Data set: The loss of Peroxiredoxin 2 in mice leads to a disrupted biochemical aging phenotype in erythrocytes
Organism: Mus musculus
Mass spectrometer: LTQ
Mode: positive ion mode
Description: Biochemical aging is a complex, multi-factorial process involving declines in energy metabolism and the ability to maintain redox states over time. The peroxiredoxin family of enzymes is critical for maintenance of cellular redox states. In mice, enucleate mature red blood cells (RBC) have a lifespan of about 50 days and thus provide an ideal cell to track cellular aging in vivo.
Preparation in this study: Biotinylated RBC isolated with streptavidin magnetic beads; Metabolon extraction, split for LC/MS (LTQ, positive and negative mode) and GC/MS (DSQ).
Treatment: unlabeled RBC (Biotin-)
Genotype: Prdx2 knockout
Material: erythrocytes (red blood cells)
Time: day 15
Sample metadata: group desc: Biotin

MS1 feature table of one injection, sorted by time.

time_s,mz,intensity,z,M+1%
214,369.6,1.2e4,-,-
214,468.1,1.1e4,-,-
214,459.3,1.1e4,-,-
215,464.0,6.1e4,1,29
215,298.0,4.2e4,-,-
215,311.8,3.6e4,-,-
215,444.2,2.2e4,-,-
215,384.3,1.7e4,-,-
215,308.1,1.3e4,-,-
215,357.3,6.3e4,-,-
215,297.0,2.9e4,-,-
215,412.6,2.0e4,-,-
215,375.0,1.9e4,-,-
215,265.1,1.9e4,-,-
215,254.0,1.4e4,-,-
215,696.4,1.3e4,-,-
215,562.0,1.3e4,-,-
215,212.1,4.9e4,-,-
215,364.4,3.9e4,-,-
215,710.3,1.2e4,-,-
216,306.1,1.1e4,-,-
216,441.2,1.1e4,-,-
216,410.2,2.9e4,-,-
216,141.2,2.0e4,-,-
216,278.3,1.8e4,-,-
216,367.3,1.3e4,-,-
216,309.0,1.2e4,-,-
216,371.4,1.1e4,-,-
217,300.1,1.9e4,-,-
217,407.2,1.2e4,-,-
217,303.2,1.1e4,-,-
217,478.1,1.2e4,-,-
217,810.3,1.1e4,-,-
217,345.3,1.1e4,-,-
218,343.2,3.2e4,-,-
218,344.2,1.6e4,-,-
218,408.6,1.1e4,-,-
218,229.1,4.3e4,-,-
218,245.1,3.0e4,-,-
218,273.1,2.9e4,-,-
218,233.3,2.9e4,-,-
218,375.3,1.6e4,-,-
218,261.1,1.5e4,-,-
218,359.3,1.4e4,-,-
218,333.0,1.3e4,-,-
218,305.1,1.1e4,-,-
219,190.0,6.7e4,-,-
219,189.2,4.7e4,-,-
219,377.1,1.7e4,-,-
219,383.2,1.5e4,-,-
219,287.1,1.4e4,-,-
219,379.2,6.4e4,1,36
219,463.9,6.1e4,1,27
219,378.0,4.3e4,-,-
219,221.1,2.1e4,-,-
219,370.9,1.8e4,-,-
219,346.1,1.1e4,-,-
220,386.3,5.6e4,1,14
220,100.2,3.1e4,-,-
220,336.2,1.3e4,-,-
220,145.1,2.3e4,-,-
220,317.9,1.2e4,-,-
220,478.2,1.2e4,1,45
220,295.9,1.2e4,-,-
220,409.9,2.5e4,-,-
220,369.3,1.1e4,-,-
220,355.2,1.0e4,-,-
221,316.0,1.8e4,-,-
222,254.2,1.3e4,-,-
223,411.7,6.5e4,-,-
223,401.3,7.0e4,-,-
223,319.0,3.2e4,1,35
223,159.2,2.6e4,-,-
223,409.0,2.6e4,-,-
223,400.5,1.3e4,-,-
224,408.1,4.9e4,-,-
224,176.0,4.1e4,-,-
224,399.5,1.6e4,-,-
224,337.0,1.5e4,-,-
224,345.2,1.4e4,-,-
224,346.2,1.1e4,-,-
225,160.1,2.9e4,-,-
226,143.2,3.2e4,-,-
226,121.1,2.2e4,-,-
226,240.1,5.1e4,-,-
226,425.5,1.8e4,-,-
226,257.1,1.7e4,-,-
226,385.2,1.2e4,-,-
226,413.4,1.1e4,-,-
227,321.1,4.8e4,1,30
227,423.3,4.8e4,1,14
227,194.1,3.8e4,-,-
227,315.2,2.7e4,-,-
227,414.7,2.1e4,-,-
227,323.3,2.0e4,-,-
227,267.1,1.5e4,-,-
227,415.9,1.1e4,-,-
227,190.0,8.4e4,-,-
227,299.0,6.9e4,-,-
227,430.0,5.9e4,-,-
